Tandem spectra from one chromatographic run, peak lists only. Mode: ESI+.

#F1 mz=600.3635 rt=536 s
151.0747=1664
157.1007=9999
158.1079=1974
159.1154=6464
161.0962=2903
163.1107=1999
169.0999=2350
171.1149=4028
173.1310=3574
175.1165=2245
183.1102=2311
183.1204=1754
185.1310=3679
186.1355=1916
187.1481=2539
195.1136=1892
195.1200=4084
197.1343=3977
199.1502=3049
203.1464=2676
207.1176=1946
209.1312=4116
211.1457=4443
213.1226=2942
215.1426=3115
221.1312=2037
221.1537=3945
222.1458=2876
233.1509=6371
235.1481=1998
237.1644=4751
255.1743=8256
273.1765=2125
281.1973=2563
286.2037=1926
299.2132=1832

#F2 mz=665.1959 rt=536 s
173.1299=753
183.1217=848
282.2817=1008
283.2607=9999
309.2819=2483
310.2897=1217
311.2749=851
311.2965=7211
311.3116=1234
327.0978=3748
328.1047=9045
328.1234=1704
329.1104=3305
329.1218=1282
333.2879=1730
333.3070=1691
336.2166=816
351.2957=2205
351.3174=2625
352.2784=1351
352.2974=1751
352.3143=753
359.1187=2014
359.1334=3537
360.1396=1510
369.3121=2610
395.2419=768
396.4251=1361
518.4450=906
525.2870=785
633.2151=2264
633.2443=4671
634.2280=2078
646.6383=881
663.4594=1049
663.4797=1081

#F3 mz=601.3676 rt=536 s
155.0857=3457
157.0998=9999
158.1071=4204
159.1185=3479
161.0952=3650
165.0918=5356
167.1077=3862
169.0992=3835
171.1167=8788
172.1198=3393
173.1245=3567
175.1117=5146
183.1151=7475
185.1316=4653
195.1142=5639
196.1211=2863
197.1326=4482
198.1385=5214
199.1468=6816
207.1153=2903
207.1361=2956
209.1360=3711
213.1660=3928
221.1415=3996
221.1561=6669
223.1438=3723
225.1654=3479
227.1429=3232
233.1502=4001
234.1551=3684
237.1606=5869
255.1677=5234
255.1803=4790
283.2087=2866
300.1954=3081
601.3694=2820

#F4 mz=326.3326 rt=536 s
215.8912=620
243.8836=9999
244.8847=1360
245.8811=3793
246.8805=550

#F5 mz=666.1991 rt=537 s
198.1952=507
210.1058=657
231.8946=517
237.2249=859
238.2270=497
263.1417=663
281.2496=569
282.2846=838
283.2665=9999
284.2649=986
284.2747=1083
288.2774=476
292.1668=590
311.1055=735
311.2834=2256
311.2997=5796
327.0984=942
328.1099=1432
328.1229=1032
329.1195=890
333.2758=466
333.2915=1660
335.2314=755
339.3344=559
351.3001=4895
352.2802=1744
352.3000=1631
359.1118=643
359.1318=1069
369.2987=646
369.3181=1503
377.3168=673
478.3111=486
633.2272=797
634.2429=1108

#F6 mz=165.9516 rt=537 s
149.9836=8998
154.0695=9999

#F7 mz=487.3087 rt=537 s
159.1179=4626
166.0908=3676
215.1272=3127
247.1263=3379
260.1662=4626
261.1972=2847
285.2491=3274
367.1132=3075
400.2411=4032
430.3253=3142
443.2856=2847
455.1361=5277
471.4299=3734
487.3066=9999

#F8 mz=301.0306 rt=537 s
185.1134=6638
212.2394=4185
217.8868=2959
229.1030=3247
233.1647=3969
257.2179=8151
259.1257=4475
283.1755=2669
283.2731=4329
285.2211=3103
286.2189=9999
286.2296=6313
287.2246=5413

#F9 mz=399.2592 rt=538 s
281.2526=263
283.2633=9999
284.2640=545
296.2940=221
311.2969=353
357.1606=240

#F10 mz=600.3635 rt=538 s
157.1024=3320
159.1147=5297
159.1261=1686
160.0898=3454
165.0899=4118
167.1078=1816
169.1003=2163
171.1171=3759
175.1459=1756
181.1217=3823
183.1129=2715
185.1326=4841
187.1482=3181
195.1141=2087
197.1328=5971
199.1463=2125
203.1444=4865
207.1421=2785
209.1312=3996
209.1429=1938
211.1488=2213
221.1530=9999
223.1511=5253
225.1611=4440
233.1529=4414
234.1665=1874
237.1476=1711
237.1615=2107
274.1956=2419
281.1873=1798
286.1916=1761
295.2078=1688
303.1972=3042
325.2167=3784
352.2392=4528
365.2521=3371

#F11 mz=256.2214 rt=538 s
159.1174=2326
160.1196=1541
161.1344=3201
175.1515=9999
176.1569=3109
177.1276=1782
185.1372=1736
187.9906=3927
189.9910=2316
189.9998=6212
191.9973=3534
203.1415=2537
203.1522=1389
209.0527=1691
213.1601=1741
214.2244=1479
218.1656=1571
239.2340=2356
241.1947=8698

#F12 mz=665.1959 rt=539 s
165.0969=713
190.1289=1379
207.1422=666
221.1557=2402
237.2291=790
254.2469=682
283.2657=9999
284.2621=1490
305.3017=713
306.2764=697
309.2800=4276
311.2972=9496
324.1400=806
331.2754=682
333.2933=3099
334.2825=961
351.3026=4835
352.2752=1663
352.2898=1117
352.3008=1616
361.2258=976
369.3144=1704
370.3270=713
377.3246=956
391.2544=682
443.2717=1317
504.3616=759
507.4491=678
624.4174=1147
629.4243=635
629.4412=651
631.4188=753
631.4496=3209
632.4133=759
649.2904=1224
663.4645=620

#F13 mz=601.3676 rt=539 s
157.0987=2291
159.1162=3464
160.0859=1915
161.0936=1445
165.0917=3974
167.1037=1982
171.1159=3520
173.1329=3017
175.1121=1573
181.1210=2627
183.1175=1925
185.1339=2470
187.1462=1533
189.1218=1659
197.1324=3977
199.1417=1813
203.1445=2944
207.1347=1616
209.1335=3134
211.1451=1588
211.1559=1748
221.1539=9999
223.1492=2182
225.1503=3772
233.1558=5390
237.1482=2773
255.1749=1559
274.2008=2129
286.1885=1991
299.2076=1418
303.1958=2685
325.2181=1935
352.2383=4648
353.2428=2153
365.2488=2458
503.3542=1505

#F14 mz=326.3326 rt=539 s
215.8936=592
243.8853=9999
244.8850=1148
245.8808=4216
285.1025=860

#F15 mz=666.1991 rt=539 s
236.2446=666
282.2762=781
283.2617=9999
300.2960=633
309.1227=815
309.2766=655
311.2961=9867
312.2914=1105
312.3043=1394
333.2883=1505
340.3404=471
351.2864=805
351.3083=3178
351.3194=859
352.2925=3032
369.3186=1051
370.3192=930
371.2380=597
377.3101=563
378.3124=688
393.2198=471
495.2129=494
498.0515=505
531.0322=586
547.1712=505
553.2347=758
631.4145=1230
631.4414=814
631.4694=1045
632.4195=1244
632.4731=528
650.6443=815

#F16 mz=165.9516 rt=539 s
150.9855=6454
151.0702=7424
151.0794=6775
153.0687=7096
155.0744=6454
162.8379=9999
164.0593=8066

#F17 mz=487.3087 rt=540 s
257.2390=5490
279.0035=6274
316.1025=4607
379.2482=5392
391.2701=4509
407.2397=4901
447.3046=9999
471.3281=4803
471.3501=4803

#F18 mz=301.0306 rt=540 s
157.0967=2912
161.1496=4968
163.1479=2318
193.1151=2208
215.8712=3971
217.8792=2042
219.9819=3255
224.1133=2208
255.2104=2618
261.2180=2153
263.0333=2593
263.1702=2815
283.2021=9999

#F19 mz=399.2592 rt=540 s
281.2506=533
283.2634=9999
284.2599=394
284.2729=505
311.2935=303
357.1414=303
361.1568=244
361.1696=241
382.4059=346

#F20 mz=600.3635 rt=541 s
157.1008=2081
159.1161=1726
163.1118=1495
165.0909=3374
167.1067=1345
171.1165=2090
173.1323=1205
175.1115=1167
183.1155=1081
189.1267=1028
190.1351=1057
195.1189=1176
197.1316=1193
203.1445=2080
207.1394=1218
209.1323=1216
221.1524=9999
222.1578=1047
233.1548=2593
237.1482=3625
247.1703=1034
255.1747=1949
274.1929=1368
286.1939=1147
287.1985=1429
299.2039=1105
303.1956=5278
313.2130=1176
325.2175=1595
337.2163=1084
352.2399=9477
353.2439=1904
365.2480=2347
503.3557=1029
507.3455=1456
520.3571=1734

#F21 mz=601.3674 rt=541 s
151.0743=1071
157.1006=2191
159.1154=1704
163.1107=1417
165.0913=3508
171.1164=2141
173.1313=1302
175.1111=1254
185.1316=1233
190.1343=1405
197.1317=1183
203.1425=2700
207.1376=1877
209.1295=1398
221.1534=8642
222.1560=1649
233.1518=1647
234.1599=1760
235.1506=1179
237.1358=1064
237.1508=4128
247.1700=1352
255.1743=2622
274.1942=1514
286.1927=1647
287.1996=1902
303.1961=6410
304.2014=1341
313.2177=1982
325.2180=1378
337.2159=1288
352.2397=9999
353.2416=2313
365.2490=2093
503.3526=1059
520.3537=1968

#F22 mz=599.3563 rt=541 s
151.0760=980
157.1002=2464
159.1163=1759
163.1093=962
165.0903=2683
167.1090=1121
171.1174=1495
175.1111=947
183.1162=935
185.1332=1410
195.1198=1065
197.1323=1687
203.1423=3056
207.1386=1282
209.1323=1610
211.1479=1127
221.1527=9999
222.1572=987
223.1489=1220
233.1519=2702
234.1587=1146
237.1506=3359
247.1712=976
255.1754=2218
274.1951=1236
286.1929=1567
287.1990=2013
303.1961=4606
313.2159=1234
325.2145=1452
337.2184=1366
352.2395=9779
353.2420=1896
365.2490=1846
507.3501=2588
520.3580=1831

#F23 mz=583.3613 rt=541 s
157.1016=3136
159.1127=1148
165.0911=4493
167.1055=1598
171.1186=2755
173.1266=1089
173.1353=1137
183.1143=1560
185.1352=2153
187.1443=1321
189.1265=1178
191.1470=2012
195.1197=2022
199.1508=1861
203.1441=3781
207.1370=1413
209.1341=4188
217.1575=1352
221.1305=1545
221.1532=9999
222.1560=1185
223.1492=3467
235.1467=1529
237.1635=1048
247.1494=1354
247.1732=1069
257.1890=1301
263.1814=1252
269.1837=1303
283.2057=1098
312.2086=1048
349.2491=1081
375.2640=1115
403.2949=1089
491.3549=1513
565.4171=1105

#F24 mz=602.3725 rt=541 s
157.0988=4655
159.1180=4318
161.0956=2605
163.1106=2058
165.0923=2641
171.1158=3139
172.1214=3642
175.1084=2352
183.1162=4008
185.1310=3950
191.1381=2573
196.1236=2453
197.1317=2966
203.1425=4394
209.1289=2496
211.1472=3693
221.1524=9564
222.1580=6225
223.1457=2243
233.1640=2074
234.1623=2827
237.1534=6113
238.1508=2780
255.1743=3527
256.1767=3056
262.1691=2328
287.2050=3359
300.2037=2656
303.1971=4865
304.1992=2756
313.2135=2724
352.2429=5073
353.2437=9999
366.2530=3147
521.3604=2776
522.3645=2197

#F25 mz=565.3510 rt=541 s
155.1092=1215
159.1223=1267
161.0945=1246
165.0837=1886
165.0909=2861
171.1172=2880
173.1344=1400
183.1149=2095
185.1377=1876
195.1200=1462
197.1298=2353
203.1371=1414
207.1381=1587
209.1334=2166
211.1533=2674
212.1543=1323
221.1539=9999
223.1488=1578
261.1673=1720
263.1913=2046
265.1973=1731
301.1977=1748
359.2512=1293
385.2928=1246
419.2661=1429
419.2809=3982
420.2817=1551
435.2670=2248
435.2832=4313
436.2692=1425
441.7984=5231
473.3521=2308
547.3940=1462
550.3782=1246

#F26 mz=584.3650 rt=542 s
157.0970=2690
165.0910=4480
167.1078=2983
169.1011=2636
171.1124=1922
171.1198=1809
183.1154=1440
185.1323=2807
196.1197=1423
197.1321=2481
199.1513=1311
203.1398=3571
207.1347=1385
209.1344=2041
210.1401=1299
211.1487=1359
217.1629=2895
221.1421=2486
221.1554=9999
222.1617=1584
223.1388=1551
223.1472=1540
233.1570=1722
235.1485=1363
237.1587=1772
247.1530=2373
247.1776=1297
249.1643=2384
275.1837=2384
283.2072=1672
289.2094=1756
311.3062=1744
365.2469=1380
403.3160=1248
491.3546=1582
565.4083=3620

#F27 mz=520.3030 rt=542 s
175.1106=2901
183.0583=2971
190.1255=1762
208.1391=1727
221.1534=7080
230.1389=2107
237.1519=2520
238.1527=2313
247.1421=2414
255.1656=2453
265.2763=1624
279.1692=1758
279.1917=3489
282.2860=1762
291.1675=2003
303.1935=9999
303.2054=5069
304.2035=3212
364.2887=1624
438.1517=1692
460.3470=1934
479.3196=2487
480.3171=2729
480.3391=2563
484.3760=8427
486.3695=1795
501.3558=2971
503.3514=2946
503.3741=1934
504.3458=2211
520.2983=3585

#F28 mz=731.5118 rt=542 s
428.3396=3121
446.3462=9999
447.3661=2586
502.3510=2404
502.3694=3143
520.3497=3675
520.3762=4814

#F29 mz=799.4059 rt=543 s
179.1440=573
184.0725=9999
209.0699=886
264.2732=608
267.1122=590
303.1620=2415
308.1974=625
343.1071=660
357.1805=625
391.2456=625
397.2689=747
491.2503=712
491.2653=642
492.2223=590
492.2747=1042
519.2852=5322
519.3022=5765
519.3281=2345
519.3546=1076
520.3095=2430
521.2209=1268
521.2535=1285
522.2336=747
535.2484=695
549.2852=642
559.3763=608
637.4053=712
639.3522=712
663.5437=625
687.7773=677
697.5155=695
699.4887=907
701.3614=608
730.3935=868
765.5992=816
797.8787=868

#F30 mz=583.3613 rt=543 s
159.1122=2001
165.0905=5090
167.1055=2762
173.1319=1881
175.1471=2624
183.1177=2477
185.1295=3435
187.1435=1761
192.1502=2360
196.1252=1761
197.1322=2239
199.1384=1912
207.1215=3015
209.1306=2346
215.1306=1881
217.1530=2120
221.1568=9999
222.1604=4923
223.1562=1899
233.1504=3019
234.1602=2030
249.1661=1761
253.1636=2597
261.1678=2717
283.2640=2956
284.2178=1821
287.1991=2299
295.2017=2746
327.2137=2239
357.1552=1912
366.2729=2120
491.3502=3362
565.4141=4198
566.4086=1820
566.4281=2549
583.3529=6896

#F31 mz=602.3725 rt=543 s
157.1001=5877
158.1055=8172
159.0825=7357
159.1183=6225
161.0918=5068
165.0906=4236
167.1064=4032
169.1003=9999
171.1187=4640
173.1376=7543
175.1122=6066
183.1178=5068
185.1325=5245
186.1388=5581
195.1116=4979
196.1218=5530
197.1302=5856
198.1345=5781
203.1456=4862
208.1374=4263
209.1310=6608
210.1390=8633
210.1485=3963
221.1517=5530
222.1337=3640
223.1628=4346
233.1563=6096
234.1589=3783
236.1593=3885
237.1683=6102
238.1651=3996
255.1763=9634
256.1779=8226
303.2059=4676
348.2449=4964
352.2384=3666

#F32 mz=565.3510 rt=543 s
165.0890=5911
169.0526=5492
173.1352=4699
175.1107=3560
183.1164=5758
221.1534=7197
222.1292=4699
223.1501=3333
238.1733=3941
263.1825=3637
265.1946=5380
279.2213=3258
281.2957=4776
299.1853=3941
302.0552=3941
309.2375=3333
335.2364=5220
349.2418=3487
397.2865=3487
419.2676=8035
419.2827=9999
421.2512=4926
435.2751=4849
436.2808=5953
440.4443=3714
441.7989=4395
441.8119=3637

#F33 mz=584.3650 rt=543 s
157.0973=6505
159.1140=4527
159.1218=5859
165.0963=6489
166.0947=4424
171.1228=6862
185.1328=8039
186.1404=5690
191.1439=4605
194.1125=4934
197.1288=6058
199.1117=5147
199.1327=6053
199.1492=6594
203.1428=4424
221.1469=9999
221.1636=7435
223.1281=5417
233.1525=7855
237.1662=5507
251.1836=6521
267.1744=5601
271.2120=5417
274.1863=6232
285.2312=5507
289.2119=4876
302.1727=5780
311.2899=9032
313.2741=5690
320.1441=5057
363.2336=5417
451.2101=4697
513.3482=7225
521.3994=4516
549.3891=5239
566.3878=6410

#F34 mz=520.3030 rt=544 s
208.1435=4678
257.2537=5969
281.1435=4876
292.9911=4678
295.9683=4478
304.2081=6269
315.2435=4478
325.1921=5774
349.2405=5076
351.1478=5574
391.2405=5853
407.2829=6864
415.0583=7502
439.0602=5273
440.1793=4876
441.2193=5574
478.2795=6069
478.3245=4596
479.2988=7049
479.3545=7365
481.2284=7265
483.3130=7465
484.3678=8756
484.3983=9851
489.2369=5674
504.4276=4778
520.3049=9999

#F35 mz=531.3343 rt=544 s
187.9916=1436
207.8415=1647
231.1113=1647
346.0089=2492
361.2254=1944
361.2538=3591
363.2755=1690
374.3018=1521
375.2023=1733
412.0514=1436
425.0634=1605
435.3401=1394
449.1502=2070
456.3739=1394
457.0353=1732
475.3013=1436
487.3313=1563
489.2949=2606
489.3169=3083
491.2906=1674
493.2475=1521
493.2838=2618
493.3282=3633
496.3201=1521
496.4229=1732
531.3364=9999

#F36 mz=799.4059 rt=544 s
159.1232=355
173.0775=399
174.1442=369
184.0724=9999
184.0828=1607
185.0735=428
297.2958=428
303.1498=925
303.1627=886
305.1696=812
313.2775=487
346.6640=399
355.3887=502
359.1783=369
397.1850=384
429.1775=605
433.2640=605
455.2207=428
482.2947=399
493.3045=369
516.4933=605
519.2725=582
519.2910=1863
519.3146=1898
520.3561=605
521.2326=532
531.4234=369
549.1894=399
550.7504=428
552.2872=576
565.2121=561
669.3978=872
673.6528=384
699.5115=428
720.3837=414
784.0244=546

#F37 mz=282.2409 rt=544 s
151.1468=460
153.1263=315
156.1377=369
163.1470=1264
165.1632=491
167.1423=253
170.1532=405
177.1628=967
181.1581=225
184.1689=410
191.1789=747
195.1745=212
198.1850=372
205.1953=227
209.1892=211
212.2000=381
226.2164=393
247.2417=9999
248.2451=1992
265.2524=9254
266.2556=1747

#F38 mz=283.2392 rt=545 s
151.1474=470
153.1267=328
156.1377=391
163.1468=1264
165.1627=456
167.1420=273
170.1532=369
177.1629=902
181.1584=211
184.1693=388
191.1789=758
195.1739=228
198.1855=336
205.1953=250
209.1897=212
212.2002=404
226.2160=414
247.2417=9999
248.2449=2401
265.2523=9015
266.2553=2226

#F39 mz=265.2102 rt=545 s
151.1460=593
163.1466=1057
163.1556=303
165.1633=575
177.1632=672
191.1825=459
247.2415=9999
248.2469=2031

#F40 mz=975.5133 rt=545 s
347.0932=302
365.1152=404
405.1360=494
519.2978=538
535.2707=213
535.2943=1085
681.3485=9999
682.3478=2863
683.3650=612
697.3416=8940
698.3503=3035
699.3491=557
813.5114=1286
814.5177=862
815.5594=221

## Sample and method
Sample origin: Zostera marina
Material: leaf
Extract: surface-free whole leaf, methanol ASE
Method: UPLC-QTOF DDA MS/MS, 1 uL injection
Study: Zostera 171106 CDWpeak 150-1200mz
MassIVE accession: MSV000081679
